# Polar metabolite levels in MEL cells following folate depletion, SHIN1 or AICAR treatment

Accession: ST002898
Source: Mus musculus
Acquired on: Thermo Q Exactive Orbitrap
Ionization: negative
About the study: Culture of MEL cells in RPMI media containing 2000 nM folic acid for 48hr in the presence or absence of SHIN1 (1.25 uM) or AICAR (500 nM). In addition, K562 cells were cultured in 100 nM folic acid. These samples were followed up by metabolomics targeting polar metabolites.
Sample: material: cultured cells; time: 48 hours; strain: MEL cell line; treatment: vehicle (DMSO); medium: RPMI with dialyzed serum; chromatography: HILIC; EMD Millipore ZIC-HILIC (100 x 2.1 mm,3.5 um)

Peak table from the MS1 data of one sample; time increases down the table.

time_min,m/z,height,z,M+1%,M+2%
9.68,111.020,2.7e5,-,-,-
9.68,187.024,2.2e5,-,-,-
9.68,293.175,1.8e5,-,-,-
9.68,237.124,1.7e5,-,-,-
9.68,397.130,1.5e5,-,-,-
9.68,281.248,9.6e4,-,-,-
9.68,249.025,6.8e4,-,-,-
9.72,334.077,8.7e5,1,10,-
9.72,316.067,7.5e5,-,-,-
9.72,152.534,6.3e5,2,15,-
9.72,328.058,6.0e5,-,-,-
9.72,355.040,1.9e5,-,-,-
9.72,378.067,1.9e5,-,-,-
9.72,288.035,1.7e5,-,-,-
9.72,405.067,1.7e5,-,-,-
9.72,77.028,1.7e5,-,-,-
9.72,317.051,1.7e5,-,-,-
9.72,521.131,1.6e5,-,-,-
9.72,219.050,1.4e5,-,-,-
9.72,185.009,1.0e5,-,-,-
9.72,263.040,9.6e4,-,-,-
9.72,293.032,9.1e4,-,-,-
9.72,287.040,8.8e4,-,-,-
9.72,199.036,7.8e4,-,-,-
9.72,173.056,6.5e4,-,-,-
9.76,348.057,5.7e5,-,-,-
9.76,245.030,2.4e5,-,-,-
9.76,244.046,2.0e5,-,-,-
9.76,235.045,2.0e5,-,-,-
9.76,250.093,1.8e5,-,-,-
9.76,262.056,1.6e5,-,-,-
9.76,315.035,1.6e5,-,-,-
9.76,217.035,1.4e5,-,-,-
9.76,382.100,1.2e5,-,-,-
9.76,239.003,1.2e5,-,-,-
9.76,316.981,9.5e4,-,-,-
9.76,258.025,9.3e4,-,-,-
9.76,188.020,7.6e4,-,-,-
9.76,375.068,7.3e4,-,-,-
9.76,143.035,7.1e4,-,-,-
9.76,228.998,7.0e4,-,-,-
9.79,146.036,5.5e5,-,-,-
9.79,110.985,4.2e5,-,-,-
9.79,314.051,3.4e5,-,-,-
9.79,146.057,2.8e5,-,-,-
9.79,353.072,2.7e5,-,-,-
9.79,146.035,2.6e5,-,-,-
9.79,337.063,2.6e5,-,-,-
9.79,313.067,2.2e5,-,-,-
9.79,170.009,2.0e5,-,-,-
9.79,321.046,1.9e5,-,-,-
9.79,338.072,1.8e5,-,-,-
9.79,423.029,1.7e5,-,-,-
9.79,240.051,1.7e5,-,-,-
9.79,289.019,1.6e5,-,-,-
9.79,152.002,1.5e5,-,-,-
9.79,317.032,1.5e5,-,-,-
9.79,489.142,1.3e5,-,-,-
9.79,157.014,1.2e5,-,-,-
9.79,285.025,1.0e5,-,-,-
9.79,204.015,9.5e4,-,-,-
9.79,91.022,8.6e4,-,-,-
9.79,305.070,8.5e4,-,-,-
9.79,124.988,7.7e4,-,-,-
9.79,138.020,7.3e4,-,-,-
9.79,432.078,7.0e4,-,-,-
9.83,147.043,1.0e6,-,-,-
9.83,320.062,4.9e5,-,-,-
9.83,315.068,4.4e5,-,-,-
9.83,317.015,4.0e5,-,-,-
9.83,127.003,3.9e5,-,-,-
9.83,476.164,2.7e5,-,-,-
9.83,201.051,2.6e5,-,-,-
9.83,259.009,2.3e5,-,-,-
9.83,379.051,2.2e5,-,-,-
9.83,291.035,2.2e5,-,-,-
9.83,174.012,2.2e5,-,-,-
9.83,107.066,2.1e5,-,-,-
9.83,272.041,1.9e5,-,-,-
9.83,331.046,1.6e5,-,-,-
9.83,286.056,1.6e5,-,-,-
9.83,232.082,1.6e5,-,-,-
9.83,228.051,1.5e5,-,-,-
9.83,159.029,1.4e5,-,-,-
9.83,331.055,1.4e5,-,-,-
9.83,279.036,1.3e5,-,-,-
9.83,151.056,1.3e5,-,-,-
9.83,347.043,1.3e5,-,-,-
9.83,129.032,1.2e5,-,-,-
9.83,130.087,1.1e5,-,-,-
9.83,206.030,9.4e4,-,-,-
9.83,397.115,8.6e4,-,-,-
9.83,376.052,7.8e4,-,-,-
9.83,511.055,7.4e4,-,-,-
9.87,323.062,8.2e5,1,14,-
9.87,202.035,8.0e5,-,-,-
9.87,278.056,6.4e5,-,-,-
9.87,186.025,4.8e5,-,-,-
9.87,275.040,4.4e5,-,-,-
9.87,168.043,3.6e5,-,-,-
9.87,146.094,3.5e5,-,-,-
9.87,512.051,3.5e5,1,28,-
9.87,323.042,3.3e5,-,-,-
9.87,200.020,2.7e5,-,-,-
9.87,659.232,2.5e5,-,-,-
9.87,257.041,2.4e5,-,-,-
9.87,155.994,2.4e5,-,-,-
9.87,218.066,2.3e5,-,-,-
9.87,326.072,2.2e5,-,-,-
9.87,167.035,2.2e5,-,-,-
9.87,339.056,2.2e5,-,-,-
9.87,184.001,2.1e5,-,-,-
9.87,146.061,2.1e5,-,-,-
9.87,300.072,2.0e5,-,-,-
9.87,308.062,2.0e5,-,-,-
9.87,288.072,1.9e5,-,-,-
9.87,335.061,1.8e5,-,-,-
9.87,202.003,1.7e5,-,-,-
9.87,258.061,1.7e5,-,-,-
9.87,249.042,1.6e5,-,-,-
9.87,265.056,1.6e5,-,-,-
9.87,276.072,1.4e5,-,-,-
9.87,221.030,1.4e5,-,-,-
9.87,100.040,1.3e5,-,-,-
9.87,322.046,1.1e5,-,-,-
9.87,322.058,1.1e5,-,-,-
9.87,334.058,1.1e5,-,-,-
9.87,416.083,9.9e4,-,-,-
9.87,293.032,9.6e4,-,-,-
9.87,169.014,8.7e4,-,-,-
9.87,301.039,8.6e4,-,-,-
9.91,78.959,8.5e5,-,-,-
9.91,122.985,7.8e5,-,-,-
9.91,351.057,5.4e5,-,-,-
9.91,152.011,4.6e5,-,-,-
9.91,267.072,4.0e5,-,-,-
9.91,95.962,2.7e5,-,-,-
9.91,351.093,2.6e5,-,-,-
9.91,346.042,2.5e5,-,-,-
9.91,223.045,2.3e5,-,-,-
9.91,310.020,2.2e5,-,-,-
9.91,88.988,2.0e5,-,-,-
9.91,280.035,1.8e5,-,-,-
9.91,247.045,1.8e5,-,-,-
9.91,201.040,1.7e5,-,-,-
9.91,203.535,1.5e5,-,-,-
9.91,271.056,1.3e5,-,-,-
9.91,126.019,1.1e5,-,-,-
9.91,247.039,1.1e5,-,-,-
9.91,427.125,1.1e5,-,-,-
9.91,123.993,9.2e4,-,-,-
9.91,363.057,8.5e4,-,-,-
9.91,231.062,8.0e4,-,-,-
9.91,123.902,8.0e4,-,-,-
9.95,278.088,3.4e5,-,-,-
9.95,343.091,2.5e5,-,-,-
9.95,301.065,2.3e5,-,-,-
9.95,232.046,1.4e5,-,-,-
9.95,333.091,8.9e4,-,-,-
9.95,280.067,8.4e4,-,-,-
9.95,92.047,6.6e4,-,-,-
9.98,300.036,6.1e5,-,-,-
9.98,558.065,2.8e5,-,-,-
9.98,334.125,2.2e5,-,-,-
9.98,315.096,1.7e5,-,-,-
9.98,374.085,1.2e5,-,-,-
9.98,136.037,1.2e5,-,-,-
9.98,230.030,1.1e5,-,-,-
9.98,284.053,1.1e5,-,-,-
9.98,306.063,8.0e4,-,-,-
10.02,154.012,5.0e5,-,-,-
10.02,319.076,3.4e5,-,-,-
10.02,334.046,3.2e5,-,-,-
10.02,290.051,3.2e5,-,-,-
10.02,347.122,3.2e5,-,-,-
10.02,272.053,2.7e5,-,-,-
10.02,352.069,1.6e5,-,-,-
10.02,315.056,1.3e5,-,-,-
10.02,466.100,1.2e5,-,-,-
10.02,133.027,1.1e5,-,-,-
10.02,305.032,9.8e4,-,-,-
10.02,316.030,8.2e4,-,-,-
10.02,346.007,7.9e4,-,-,-
10.02,135.035,7.8e4,-,-,-
10.02,307.048,6.9e4,-,-,-
10.02,309.046,6.8e4,-,-,-
10.06,336.109,8.1e5,-,-,-
10.06,171.006,3.9e5,-,-,-
10.06,363.073,3.6e5,-,-,-
10.06,199.024,3.1e5,-,-,-
10.06,249.025,2.1e5,-,-,-
10.06,96.977,2.1e5,-,-,-
10.06,118.998,1.8e5,-,-,-
10.06,197.009,1.7e5,-,-,-
10.06,273.025,1.6e5,-,-,-
10.06,212.020,1.5e5,-,-,-
10.06,495.127,1.5e5,-,-,-
10.06,419.046,1.4e5,-,-,-
10.06,142.051,1.2e5,-,-,-
10.06,349.057,1.2e5,-,-,-
